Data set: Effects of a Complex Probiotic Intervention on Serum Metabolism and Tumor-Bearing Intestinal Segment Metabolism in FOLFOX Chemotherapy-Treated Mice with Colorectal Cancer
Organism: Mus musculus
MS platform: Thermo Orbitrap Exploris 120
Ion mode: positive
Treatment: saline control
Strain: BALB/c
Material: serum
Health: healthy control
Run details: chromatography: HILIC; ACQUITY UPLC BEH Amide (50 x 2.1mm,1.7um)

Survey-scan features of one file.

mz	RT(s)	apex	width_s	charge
102.128	10	1.5e6	7	-
74.099	10	1.2e5	4	-
74.101	11	6.8e4	6	-
285.076	14	2.5e6	3	-
110.060	15	4.8e5	2	-
223.064	15	2.8e6	2	-
888.764	15	2.7e6	3	1
912.765	15	2.7e6	2	-
968.771	15	2.6e6	3	1
890.779	15	2.1e6	3	-
758.222	15	2.1e6	2	-
916.794	15	2.0e6	3	-
942.755	15	1.7e6	3	-
759.223	15	1.7e6	2	-
992.768	15	1.6e6	3	-
994.783	15	1.5e6	3	-
846.754	16	2.9e6	3	1
844.739	16	2.9e6	3	1
654.333	16	2.8e6	3	-
970.784	16	2.5e6	3	1
337.274	16	2.4e6	3	-
339.289	16	2.3e6	3	-
383.331	16	2.1e6	3	-
848.769	16	1.8e6	3	1
672.343	16	1.8e6	3	-
656.526	16	1.7e6	3	-
313.274	16	1.4e6	3	-
367.335	16	1.4e6	3	-
383.368	16	1.3e6	3	-
615.498	16	1.1e6	2	-
244.191	17	2.3e6	3	-
319.301	17	2.2e6	3	-
395.365	17	1.5e6	3	-
237.149	17	1.3e6	5	-
312.238	18	1.7e6	2	-
526.430	18	9.2e5	3	-
87.510	19	3.1e6	2	-
746.567	19	3.0e6	2	1
754.574	19	2.8e6	3	-
750.541	19	2.7e6	3	1
759.502	19	2.6e6	2	-
742.574	19	2.5e6	2	1
362.327	19	2.4e6	2	-
770.562	19	2.3e6	2	1
848.657	19	2.3e6	3	1
783.478	19	1.9e6	2	-
854.569	19	1.8e6	2	-
90.291	19	1.8e6	2	-
860.615	19	1.7e6	2	-
783.647	19	1.7e6	3	-
718.574	19	1.7e6	3	-
85.843	19	1.5e6	2	-
846.637	19	1.5e6	2	-
748.583	19	1.5e6	3	-
92.510	19	1.4e6	2	-
787.527	19	1.4e6	3	-
414.306	19	1.1e6	4	-
773.624	19	1.0e6	3	-
189.645	19	1.0e6	2	-
858.597	19	1.0e6	3	-
84.395	19	9.5e5	3	-
822.538	19	2.4e6	3	-
824.658	19	2.3e6	3	1
856.582	19	2.1e6	3	1
844.525	19	2.0e6	3	1
720.589	19	1.8e6	3	1
804.594	19	9.7e5	4	-
86.729	19	7.6e5	3	-
757.622	20	1.3e6	3	-
795.570	20	6.7e5	3	-
727.576	20	6.2e5	3	-
785.654	21	2.8e6	3	-
78.175	21	2.4e6	3	-
520.333	21	2.2e6	3	-
725.559	21	2.0e6	3	1
295.211	21	1.9e6	6	-
901.804	21	1.3e6	3	1
717.592	21	1.2e6	3	-
741.530	21	1.1e6	3	-
90.410	21	1.1e6	3	-
833.650	21	9.7e5	3	-
78.287	21	9.7e5	3	-
835.664	21	9.6e5	3	1
608.385	21	8.9e5	3	-
851.638	21	8.2e5	2	-
317.194	21	5.7e5	3	-
90.186	21	5.5e5	3	-
426.358	21	5.2e5	5	-
565.363	21	3.7e5	3	-
259.151	21	1.5e6	3	-
876.797	21	6.1e5	3	-
186.149	21	4.2e5	3	-
704.213	21	3.6e5	5	-
84.081	21	3.3e5	13	-
101.071	21	2.1e5	11	-
172.133	22	2.4e6	5	-
347.221	22	6.1e5	4	-
109.101	22	3.7e5	3	-
199.169	22	3.2e5	4	-
117.091	22	2.0e5	3	-
